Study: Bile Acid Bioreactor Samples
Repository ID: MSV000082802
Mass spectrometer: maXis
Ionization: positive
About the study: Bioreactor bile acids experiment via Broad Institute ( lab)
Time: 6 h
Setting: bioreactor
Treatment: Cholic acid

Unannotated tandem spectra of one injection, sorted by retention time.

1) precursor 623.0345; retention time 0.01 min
mz,intensity
125.993,49
269.939,38
331.954,66
333.948,38
351.963,74
353.955,40
373.966,43
393.970,173
395.971,38
413.975,128
415.974,111
455.989,188
457.984,54
475.993,220
477.989,364
478.987,44
540.006,959
541.008,115
558.018,332
559.023,40
623.032,999

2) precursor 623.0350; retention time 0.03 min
mz,intensity
269.936,36
289.944,51
291.938,46
331.955,81
351.961,69
353.957,42
393.971,203
395.965,36
413.978,118
415.974,129
455.988,198
475.993,151
477.990,333
478.992,38
540.006,944
541.008,148
558.017,292
559.020,35
623.033,999

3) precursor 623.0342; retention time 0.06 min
mz,intensity
245.936,39
289.945,42
331.953,99
333.947,39
351.958,78
353.956,46
393.971,209
395.963,35
413.976,127
415.974,116
455.987,180
457.980,52
475.994,191
477.990,364
478.994,56
540.006,999
541.011,100
558.017,298
623.032,885

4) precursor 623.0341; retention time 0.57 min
mz,intensity
125.991,36
269.937,39
289.942,41
290.925,35
311.948,34
331.955,104
333.950,48
351.960,69
353.960,36
373.964,45
393.972,210
395.967,50
413.977,153
415.972,132
455.989,167
457.983,55
475.994,224
477.988,360
478.985,44
540.005,999
541.008,111
558.017,293
559.018,46
623.032,907

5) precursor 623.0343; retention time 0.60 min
mz,intensity
289.943,72
290.927,40
331.955,76
351.961,76
353.959,42
393.971,182
395.966,42
413.977,124
415.972,114
455.986,172
457.981,58
475.992,202
477.989,368
478.989,42
540.006,997
541.009,109
558.018,289
559.020,47
623.033,999

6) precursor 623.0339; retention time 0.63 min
mz,intensity
289.942,66
331.953,78
349.967,39
351.961,75
393.971,161
413.978,105
415.971,127
455.988,145
457.980,56
475.995,165
477.989,338
478.986,44
540.007,951
541.007,96
558.016,290
559.017,42
623.033,999

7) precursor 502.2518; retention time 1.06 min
mz,intensity
102.053,39
106.054,43
112.075,44
126.058,59
130.049,46
132.080,40
133.063,46
143.084,46
147.079,49
170.044,42
184.106,46
185.107,42
187.107,999
189.090,102
192.029,46
193.092,59
199.067,89
203.101,40
217.080,114
226.065,44
227.114,49
232.111,50
233.125,90
234.101,48
234.132,50
244.120,60
245.051,46
278.107,42
313.058,45
314.998,58
405.180,42
420.175,40

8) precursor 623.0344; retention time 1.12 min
mz,intensity
289.942,44
331.955,71
351.959,47
393.969,135
413.978,88
415.969,98
455.987,131
457.982,41
475.992,174
477.989,292
540.006,812
541.009,117
558.018,231
623.031,999

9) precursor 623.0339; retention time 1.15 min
mz,intensity
269.937,44
289.943,43
331.954,71
351.957,59
393.971,120
413.977,103
415.973,115
455.989,100
457.982,52
475.995,150
477.990,297
540.005,763
541.011,92
558.015,253
623.031,999

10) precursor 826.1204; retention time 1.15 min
mz,intensity
146.061,36
188.071,545
189.074,62
205.098,262
206.102,30
244.129,24
540.002,24
622.028,999
623.026,199

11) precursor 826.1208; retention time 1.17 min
mz,intensity
159.090,26
188.071,546
189.073,47
205.098,187
206.101,25
622.029,999
623.034,121
624.031,34

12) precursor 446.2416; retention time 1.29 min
mz,intensity
86.100,26
97.045,24
100.023,28
115.091,26
129.069,49
130.047,63
130.068,23
142.061,25
144.083,90
145.079,31
146.060,247
147.072,185
159.092,33
160.045,27
161.134,28
167.120,27
171.113,24
173.137,52
176.948,27
186.169,28
188.070,999
189.070,89
190.081,26
197.126,73
201.124,36
205.109,35
213.076,28
223.152,27
225.123,156
227.102,35
234.150,25
235.078,28
244.126,231
254.151,21
289.056,24
314.070,29

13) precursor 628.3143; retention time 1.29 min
mz,intensity
97.047,74
102.050,54
147.113,216
148.059,54
151.053,80
186.084,54
192.030,54
203.104,78
205.097,65
210.089,68
215.147,81
226.155,173
233.132,76
238.117,68
242.183,67
244.129,167
244.165,999
245.168,189
286.127,69
395.968,56
504.169,54
628.316,223

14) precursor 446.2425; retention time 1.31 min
mz,intensity
84.044,44
86.097,46
102.056,77
118.066,53
120.064,39
126.059,34
130.068,40
133.060,39
144.080,138
146.027,33
146.060,350
147.077,165
148.072,34
156.078,54
159.090,67
160.081,45
167.115,41
170.062,57
171.080,34
173.127,71
174.125,46
188.071,999
189.073,144
197.131,202
198.131,91
199.103,39
201.117,49
205.095,149
225.124,185
244.129,139
245.132,45
256.016,34
290.168,35
294.110,34
299.148,37
328.043,32

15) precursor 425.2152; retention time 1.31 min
mz,intensity
84.046,82
88.036,40
126.058,108
130.048,101
134.070,31
138.057,39
140.012,43
142.110,36
147.075,353
148.061,162
157.138,33
158.132,41
164.079,32
172.076,33
180.080,40
183.147,74
197.130,57
211.140,136
213.125,33
217.120,110
226.117,82
227.064,39
227.102,113
230.148,55
239.100,32
241.087,68
244.130,999
245.130,32
248.159,35
297.158,38
314.172,226
315.187,36
325.222,42
331.216,49
335.208,38
353.135,31

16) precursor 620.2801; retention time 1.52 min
mz,intensity
125.989,20
168.002,23
248.979,22
267.942,30
269.932,25
287.946,37
289.944,47
290.926,47
291.940,27
309.951,24
331.952,69
333.949,27
351.960,65
353.956,44
373.963,32
393.970,203
395.967,30
413.977,121
414.961,33
415.973,116
416.959,27
455.986,176
456.988,23
457.982,59
475.993,224
477.988,391
478.985,43
540.006,999
541.008,81
558.018,298
602.014,33

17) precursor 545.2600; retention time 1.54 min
mz,intensity
126.093,57
130.052,66
157.096,74
159.099,48
171.117,44
175.073,95
183.080,46
183.116,108
183.153,48
185.091,159
185.165,50
187.073,140
187.106,51
199.100,45
203.066,145
213.090,96
214.091,112
215.142,125
227.101,124
229.116,125
230.084,45
230.114,999
231.110,107
235.095,69
244.125,84
245.076,49
245.127,87
247.125,54
255.105,48
276.121,44
296.122,45
300.158,56
309.133,48
326.188,45
332.139,106
333.157,108

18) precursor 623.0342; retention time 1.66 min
mz,intensity
289.942,46
331.955,96
351.959,54
393.970,190
413.977,119
415.970,109
455.987,157
457.982,48
475.994,205
477.990,357
478.987,53
540.006,999
541.010,120
558.017,268
623.031,972

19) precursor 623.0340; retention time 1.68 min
mz,intensity
289.941,48
291.937,36
331.953,63
351.961,52
393.972,132
413.976,102
415.973,101
455.986,120
457.983,46
475.993,146
477.989,302
478.986,45
540.007,797
541.007,96
558.015,216
623.033,999

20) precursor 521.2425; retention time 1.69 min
mz,intensity
84.080,71
107.052,77
115.087,60
129.102,129
136.077,274
137.110,70
147.042,142
147.078,62
155.084,123
156.087,57
175.106,57
180.076,59
181.098,71
196.066,62
197.130,101
198.112,52
199.074,57
205.137,70
219.131,55
233.091,84
233.130,123
261.123,999
262.125,199
263.136,62
265.140,68
305.044,61
320.107,53

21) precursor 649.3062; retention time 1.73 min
mz,intensity
102.052,58
116.073,69
120.068,62
121.075,52
157.105,69
171.090,60
173.093,481
173.127,249
181.060,85
196.104,71
199.070,174
201.088,999
201.125,78
202.088,225
233.150,127
237.120,73
241.157,97
254.148,66
259.097,62
261.128,55
284.165,97
312.122,88
312.149,74
323.178,59
328.111,66
330.134,152
338.174,72
376.114,62
399.152,226
402.157,57
417.157,298
418.164,101
502.252,87
530.254,87
562.131,54
632.303,60

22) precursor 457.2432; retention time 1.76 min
mz,intensity
96.079,78
107.053,77
114.037,56
116.070,76
124.115,59
129.100,121
130.058,71
136.076,252
147.046,107
150.035,69
152.108,99
155.084,90
156.078,56
169.135,100
171.071,60
176.116,76
183.082,60
192.009,76
196.082,61
197.128,665
201.125,77
212.079,71
213.089,70
216.080,75
230.113,192
233.119,70
236.124,78
245.107,103
261.125,999
262.121,156
269.117,66
293.128,60
297.084,62
301.078,60
365.159,59
376.198,69

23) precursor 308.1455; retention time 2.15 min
mz,intensity
84.046,78
84.080,288
94.063,110
100.018,124
102.057,130
104.052,135
106.049,118
127.121,83
129.102,999
130.100,114
133.032,185
139.055,130
150.060,89
151.093,77
160.042,108
171.111,70
177.102,206
181.099,128
195.117,279
196.042,70
199.105,282
205.099,222
206.099,119
209.091,229
211.111,109
222.123,545
223.128,188
224.139,71
227.103,179
240.134,497
247.104,79
250.122,124
268.129,191
286.141,200
305.152,79
306.159,271

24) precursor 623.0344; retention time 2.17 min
mz,intensity
204.972,43
289.944,37
291.936,35
311.946,34
331.953,88
333.948,39
351.960,61
393.972,169
413.976,119
415.975,124
416.961,36
455.990,189
457.984,84
475.993,195
477.989,381
494.006,36
540.007,999
541.006,88
558.018,285
623.032,913

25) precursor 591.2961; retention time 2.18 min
mz,intensity
84.082,40
110.071,273
116.072,47
130.048,74
136.072,48
138.056,168
157.096,48
185.091,194
187.109,84
201.122,40
203.101,169
217.083,38
219.076,65
223.152,230
226.118,34
229.080,38
235.092,156
245.079,53
251.149,222
252.146,46
268.089,45
296.121,66
314.129,81
326.135,38
332.144,999
333.145,222
334.149,82
348.125,54
358.161,37
361.203,62
376.186,62
379.197,49
431.213,51
460.260,51
463.144,47
517.771,50

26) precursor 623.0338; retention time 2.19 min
mz,intensity
289.943,62
290.926,39
291.937,44
331.954,127
351.959,73
353.957,62
393.970,206
395.963,47
413.977,140
415.971,129
455.989,173
457.983,46
475.994,201
477.989,361
478.989,52
540.006,908
541.009,129
558.017,272
623.032,999

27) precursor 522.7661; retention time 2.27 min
mz,intensity
105.067,73
110.070,88
116.070,85
144.079,75
145.094,75
148.061,126
203.103,86
213.123,141
225.128,81
226.122,70
231.099,102
231.146,82
233.134,96
235.091,143
239.146,81
241.085,83
242.085,115
242.152,145
243.138,75
244.133,197
244.168,146
251.114,87
257.159,100
259.093,133
282.180,73
314.133,108
332.149,235
334.157,68
341.221,999
342.220,84
350.192,70
369.137,121
391.191,84
395.156,70
412.127,82
461.249,69

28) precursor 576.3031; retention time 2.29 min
mz,intensity
98.060,28
120.086,50
195.113,34
198.126,38
203.099,50
211.144,30
213.124,167
214.128,29
217.124,253
218.127,88
227.101,51
235.121,72
244.128,58
245.128,278
249.096,83
252.141,29
266.126,175
267.127,44
296.157,31
314.172,999
315.139,33
315.174,242
331.159,133
350.209,57
357.178,37
363.171,86
364.179,52
405.728,30
419.717,37
428.214,226
429.215,77
492.223,30
500.242,50
573.315,87
574.279,60
576.306,121

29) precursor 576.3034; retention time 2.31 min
mz,intensity
110.072,38
126.057,28
155.098,39
199.109,24
211.146,25
213.126,38
217.120,270
218.127,36
226.123,37
227.102,35
234.106,30
235.116,44
244.132,39
245.128,100
249.099,34
266.124,135
296.161,24
314.171,999
315.175,236
316.175,42
331.161,98
350.205,70
357.175,30
363.178,85
364.175,22
419.723,33
428.211,95
429.219,53
470.251,32
501.230,21
545.318,35
546.326,21
556.294,22
573.313,90
574.265,21
574.318,34

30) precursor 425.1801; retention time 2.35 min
mz,intensity
110.074,55
130.049,67
134.045,164
135.045,50
183.149,84
185.055,73
185.096,71
192.102,46
197.101,72
197.130,64
203.100,119
211.143,113
213.088,51
213.116,49
215.139,999
216.141,53
217.117,113
227.067,95
227.105,54
231.099,283
244.131,57
245.077,275
247.094,61
264.129,53
308.176,49
310.101,45
314.168,91
328.112,58
346.122,214
347.127,77
356.115,49
358.233,48
361.180,47
374.122,52
395.182,69
417.213,55

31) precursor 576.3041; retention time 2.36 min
mz,intensity
110.072,46
155.094,38
183.149,24
195.111,32
213.124,22
217.119,219
235.121,60
245.130,24
249.099,27
266.125,134
296.162,21
314.171,999
315.173,197
316.179,23
331.160,24
363.178,112
405.723,39
419.715,37
420.218,26
428.212,49
500.243,35
524.310,21
573.312,81
574.317,28
576.301,122

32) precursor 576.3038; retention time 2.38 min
mz,intensity
110.072,32
155.093,40
195.113,36
213.123,21
217.118,260
218.123,27
235.118,49
245.129,39
249.098,42
266.124,138
267.126,25
296.162,27
314.171,999
315.173,174
316.174,24
331.159,54
363.178,81
364.182,26
391.176,23
405.718,26
419.728,23
420.218,21
428.217,57
500.238,36
573.315,71
574.313,30
576.299,105

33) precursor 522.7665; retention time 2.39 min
mz,intensity
86.095,111
102.056,108
116.072,47
129.099,46
131.123,99
148.060,270
157.099,150
183.147,75
185.094,80
197.129,51
203.103,97
213.121,103
215.137,138
217.084,53
217.124,56
230.144,44
235.092,367
240.137,104
242.151,205
243.146,47
244.133,53
248.114,47
258.147,61
296.125,44
303.167,47
314.140,79
332.147,999
333.149,205
373.179,67
386.206,46
444.247,77
470.217,57
472.244,140
473.238,78
484.209,44
522.762,70

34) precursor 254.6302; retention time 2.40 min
mz,intensity
83.060,24
84.044,79
95.058,27
110.070,488
131.072,24
138.041,24
143.119,38
156.080,44
158.120,21
164.051,113
165.059,80
166.077,24
167.119,23
182.065,22
209.106,38
210.059,999
211.063,131
212.060,50
227.108,31

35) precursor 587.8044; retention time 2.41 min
mz,intensity
110.074,78
129.100,75
130.102,69
148.062,73
156.077,105
185.129,135
197.129,79
203.100,129
215.139,337
216.139,124
217.119,999
219.111,89
229.156,135
230.110,160
231.119,77
244.127,106
245.080,111
247.107,103
266.143,79
314.177,85
318.138,105
326.165,115
330.199,156
338.121,71
344.183,144
353.183,92
386.143,94
414.200,105
455.212,104
502.185,68
525.261,82
558.007,200
586.051,258
586.231,81
586.295,101
587.804,110

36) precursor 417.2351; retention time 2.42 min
mz,intensity
86.095,59
99.068,68
100.023,144
110.071,144
116.067,54
128.105,90
129.100,67
130.062,96
130.089,66
138.056,76
139.120,86
144.089,122
145.042,52
146.026,999
157.134,75
159.094,217
160.092,62
170.059,141
173.125,73
185.127,142
187.113,65
188.070,56
196.114,54
197.120,57
211.128,55
213.131,52
226.123,55
226.170,54
231.127,65
241.099,57
245.095,98
266.122,61
284.143,85
294.120,78
303.096,240
304.107,62

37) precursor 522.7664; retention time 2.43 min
mz,intensity
86.095,129
129.102,50
130.050,54
131.117,105
148.061,242
157.098,124
185.092,251
186.094,38
203.104,32
214.150,38
215.146,32
217.082,85
225.121,63
235.092,298
236.100,40
239.149,47
240.136,77
242.151,207
243.152,38
245.075,53
257.160,31
314.133,128
332.145,999
333.149,151
334.149,43
344.145,65
356.187,48
373.176,71
431.215,35
444.247,78
470.230,37
472.239,211
473.242,71
484.206,54
501.227,35
522.763,78

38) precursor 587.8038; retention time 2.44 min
mz,intensity
110.067,101
129.110,94
136.086,90
155.074,106
178.060,72
196.107,93
201.122,138
203.105,162
206.126,78
213.121,92
215.139,445
217.118,999
218.118,96
219.095,86
226.122,117
229.120,76
229.155,84
231.098,92
231.135,79
244.128,325
246.139,83
292.144,101
314.169,893
315.172,135
332.140,72
339.204,78
343.201,78
372.130,96
412.132,80
455.225,89
558.031,178
559.027,75
572.279,73
585.288,80
586.056,123
586.276,93

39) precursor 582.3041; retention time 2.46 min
mz,intensity
122.068,45
169.135,60
183.151,73
195.112,80
196.939,44
203.102,99
207.122,77
215.136,547
216.138,80
217.117,415
227.114,98
230.156,53
231.092,45
235.120,87
244.132,210
245.131,46
253.087,48
262.106,46
278.135,63
301.126,44
314.169,999
315.175,188
317.149,47
321.111,48
339.116,54
343.195,57
363.177,88
411.694,48
426.223,54
426.728,45
455.213,65
512.239,52
524.303,56
529.263,45
573.309,70
582.306,123

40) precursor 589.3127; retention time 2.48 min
mz,intensity
109.077,95
110.070,171
116.077,67
147.075,236
173.120,71
179.115,71
187.106,166
192.035,70
201.121,131
203.107,162
208.080,67
215.140,389
217.119,435
218.121,133
229.125,86
230.119,110
244.131,248
246.118,67
263.147,99
275.117,108
288.194,84
292.142,258
296.170,85
314.169,999
315.135,80
315.173,124
329.224,84
332.149,82
358.172,67
427.162,77
470.192,70
518.249,67
524.304,102
526.247,86
586.038,103
587.333,80
